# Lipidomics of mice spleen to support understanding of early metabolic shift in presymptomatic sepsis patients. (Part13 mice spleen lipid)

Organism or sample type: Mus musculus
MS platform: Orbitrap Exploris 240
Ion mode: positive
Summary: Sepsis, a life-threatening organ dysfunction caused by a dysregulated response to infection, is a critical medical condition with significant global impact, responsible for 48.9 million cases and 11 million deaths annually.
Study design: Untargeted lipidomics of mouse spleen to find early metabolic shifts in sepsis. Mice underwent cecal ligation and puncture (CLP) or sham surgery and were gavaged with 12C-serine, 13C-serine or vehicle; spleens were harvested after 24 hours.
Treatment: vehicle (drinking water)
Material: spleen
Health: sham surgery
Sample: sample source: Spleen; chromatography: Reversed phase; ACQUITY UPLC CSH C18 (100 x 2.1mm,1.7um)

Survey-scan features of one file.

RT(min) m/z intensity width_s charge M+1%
0.87 344.280 5.2e5 3 - -
0.87 836.594 5.1e5 5 1 43
0.87 480.353 4.2e5 3 - -
0.87 457.277 3.9e5 4 - -
0.87 551.136 3.6e5 3 - -
0.88 567.364 2.0e6 4 1 37
0.88 297.082 1.8e6 4 - -
0.88 299.062 1.4e6 5 - -
0.88 225.043 9.6e5 4 - -
0.88 224.062 7.9e5 4 - -
0.88 339.153 7.9e5 6 1 30
0.88 225.060 6.8e5 3 - -
0.88 298.082 3.8e5 3 - -
0.90 704.515 2.2e6 5 1 36
0.90 478.236 1.4e6 3 1 26
0.90 748.542 1.4e6 5 1 43
0.90 516.332 1.3e6 3 1 37
0.90 450.204 1.2e6 3 1 26
0.90 640.895 1.1e6 8 - -
0.90 530.348 7.5e5 5 1 39
0.90 866.556 7.3e5 10 2 98
0.90 337.075 5.9e5 4 1 30
0.90 428.280 5.3e5 3 1 21
0.90 251.128 5.2e5 3 - -
0.90 331.217 4.6e5 4 1 32
0.90 492.251 4.2e5 3 1 29
0.90 552.353 3.9e5 3 - -
0.91 660.489 2.8e6 5 1 38
0.91 434.032 3.6e5 6 - -
0.92 616.463 3.1e6 5 1 36
0.92 265.079 1.1e6 3 1 18
0.93 500.361 4.1e5 4 2 42
0.94 572.437 3.3e6 5 1 31
0.94 350.173 1.3e6 3 1 16
0.94 478.348 4.8e5 5 2 55
0.95 528.411 3.5e6 5 1 30
0.95 310.235 9.9e5 3 - -
0.95 384.192 6.9e5 3 - -
0.95 468.389 6.5e5 5 1 29
0.95 512.416 5.5e5 4 1 29
0.95 456.335 4.8e5 5 2 48
0.95 556.442 4.7e5 3 1 27
0.95 894.636 3.3e5 5 1 51
0.96 484.384 3.4e6 5 1 26
0.96 850.609 6.4e5 5 1 45
0.96 434.322 5.6e5 5 2 44
0.96 514.358 3.7e5 3 2 55
0.97 492.345 5.2e5 3 2 46
0.97 412.309 4.1e5 5 2 46
0.98 440.358 2.8e6 8 1 24
0.98 806.584 1.0e6 5 1 51
0.98 302.305 4.7e5 4 - -
0.98 922.630 4.2e5 3 1 46
0.99 762.557 1.8e6 5 1 42
0.99 503.114 1.3e6 5 1 31
0.99 457.252 9.2e5 3 - -
0.99 878.604 8.8e5 4 1 40
0.99 425.775 7.3e5 7 2 57
0.99 300.290 5.4e5 3 1 21
0.99 244.227 5.3e5 4 - -
0.99 470.333 5.0e5 5 2 59
0.99 565.036 3.7e5 5 1 33
1.01 718.531 2.6e6 5 1 40
1.01 396.332 2.2e6 5 1 21
1.01 379.305 6.8e5 8 1 21
1.01 448.319 6.6e5 4 2 53
1.02 674.505 3.2e6 5 1 36
1.02 494.324 2.2e6 7 - -
1.02 442.295 2.1e6 3 1 32
1.02 834.578 1.5e6 4 1 50
1.02 372.311 1.4e6 5 1 23
1.02 349.235 1.3e6 5 1 17
1.02 309.242 1.0e6 5 1 18
1.02 369.206 9.6e5 4 1 22
1.02 352.306 7.9e5 5 1 16
1.02 305.168 6.8e5 3 1 22
1.02 291.232 5.4e5 5 1 26
1.02 564.296 4.6e5 3 1 41
1.02 344.280 3.3e5 5 - -
1.03 293.211 3.2e6 4 1 20
1.03 790.552 2.9e6 3 1 40
1.03 325.237 2.4e6 4 1 19
1.03 335.279 1.5e6 5 1 24
1.03 370.295 1.3e6 3 1 24
1.03 307.227 1.3e6 4 1 18
1.03 633.351 8.5e5 5 1 31
1.03 285.161 8.3e5 3 - -
1.03 229.099 7.7e5 3 - -
1.03 365.209 4.8e5 5 1 20
1.03 384.311 3.6e5 10 - -
1.04 746.526 4.1e6 4 1 41
1.04 630.479 3.9e6 5 1 34
1.04 850.542 1.8e6 7 1 47
1.04 347.219 1.4e6 4 1 22
1.04 521.657 5.7e5 12 3 110
1.04 416.337 5.6e5 3 - -
1.04 363.193 5.2e5 4 - -
1.05 526.293 3.8e6 4 1 33
1.05 277.216 1.3e6 5 1 17
1.05 355.284 1.3e6 5 - -
1.05 781.982 1.0e6 7 2 98
1.05 224.128 9.8e5 40 1 17
1.05 432.369 7.3e5 3 1 23
1.05 566.322 7.0e5 3 - -
1.05 398.326 6.1e5 8 - -
1.05 395.277 5.5e5 3 - -
1.05 418.353 5.5e5 3 - -
1.05 409.293 5.5e5 5 - -
1.05 515.261 4.9e5 3 - -
1.05 430.404 4.5e5 4 1 39
1.05 446.384 3.4e5 6 - -
1.06 495.328 5.3e5 7 - -
1.06 463.343 3.6e5 5 2 41
1.08 355.070 4.1e6 5 1 28
1.08 301.058 3.5e6 3 1 17
1.08 202.078 2.5e6 6 1 19
1.08 227.022 2.3e6 3 - -
1.08 248.059 1.8e6 3 - -
1.08 282.050 1.4e6 4 - -
1.08 207.032 1.2e6 3 - -
1.08 283.047 1.1e6 3 - -
1.08 406.138 1.1e6 3 1 28
1.08 226.042 8.5e5 3 - -
1.08 322.078 8.0e5 3 - -
1.08 341.109 7.6e5 3 - -
1.08 227.040 7.4e5 3 - -
1.08 250.038 7.2e5 3 - -
1.08 283.031 5.7e5 4 - -
1.08 229.001 5.3e5 4 - -
1.08 393.106 5.3e5 3 - -
1.08 420.154 4.9e5 5 1 36
1.08 549.044 3.4e5 4 - -
1.09 443.236 3.7e6 3 1 28
1.09 554.288 2.6e6 3 1 24
1.09 570.356 2.4e6 4 1 37
1.09 572.335 9.9e5 4 1 35
1.09 672.433 7.6e5 5 - -
1.09 448.185 7.2e5 5 1 42
1.09 295.227 4.7e5 6 - -
1.09 203.086 4.7e5 5 - -
1.09 1008.145 4.5e5 6 2 71
1.09 361.273 4.4e5 3 - -
1.09 441.330 3.7e5 5 - -
1.10 592.327 7.7e5 3 1 36
1.10 776.573 7.5e5 5 1 47
1.10 233.190 6.3e5 3 - -
1.10 820.599 4.9e5 6 1 34
1.11 454.374 3.8e6 5 1 26
1.11 620.358 1.9e6 4 1 40
1.11 564.295 1.7e6 3 1 38
1.11 732.547 9.5e5 5 1 49
1.11 442.352 5.2e5 4 1 26
1.11 547.269 5.1e5 3 - -
1.11 332.331 4.8e5 4 - -
1.11 504.827 4.7e5 7 - -
1.13 478.293 8.9e5 4 1 26
1.13 672.767 6.6e5 10 3 63
1.13 438.081 3.5e5 6 - -
1.14 410.348 2.7e6 5 1 25
1.14 424.342 2.5e6 4 1 26
1.14 688.521 1.1e6 5 1 44
1.14 291.253 1.0e6 4 1 19
1.14 528.309 8.8e5 3 1 28
1.14 393.321 7.4e5 5 1 21
1.14 335.133 6.7e5 7 - -
1.14 397.054 5.1e5 7 - -
1.14 384.347 3.4e5 3 - -
1.15 530.288 3.9e6 3 1 30
1.15 547.316 3.5e5 4 - -
1.16 482.369 2.8e6 3 1 30
1.16 644.495 1.2e6 6 1 40
1.16 482.324 4.9e5 4 1 29
1.16 277.173 3.9e5 5 - -
1.17 349.295 1.8e6 5 1 21
1.17 366.321 9.5e5 5 1 22
1.18 546.356 3.0e6 4 1 27
1.18 438.343 1.6e6 3 1 22
1.18 600.468 1.3e6 6 1 35
1.18 418.353 5.3e5 5 1 23
1.19 406.121 2.8e6 4 1 29
1.19 305.269 8.4e5 5 1 20
1.19 556.304 6.0e5 3 1 33
1.20 394.316 4.2e5 3 - -
1.20 377.290 3.5e5 3 1 22
1.21 556.442 1.3e6 5 1 35
1.22 512.416 1.3e6 6 1 27
1.22 398.327 6.5e5 4 1 29
1.22 370.295 4.5e5 4 1 24
1.22 325.237 3.8e5 4 1 25
1.22 347.219 3.4e5 3 - -
1.23 326.378 6.0e5 4 1 24
1.23 450.358 4.1e5 5 1 41
1.25 282.279 3.1e6 4 1 19
1.25 300.290 1.9e6 4 1 20
1.25 415.073 4.3e5 3 1 34
1.26 281.295 4.2e5 3 1 23
1.26 746.563 4.1e5 9 1 36
1.26 776.573 4.0e5 4 1 37
1.27 468.390 1.2e6 7 1 28
1.28 732.547 5.7e5 5 1 41
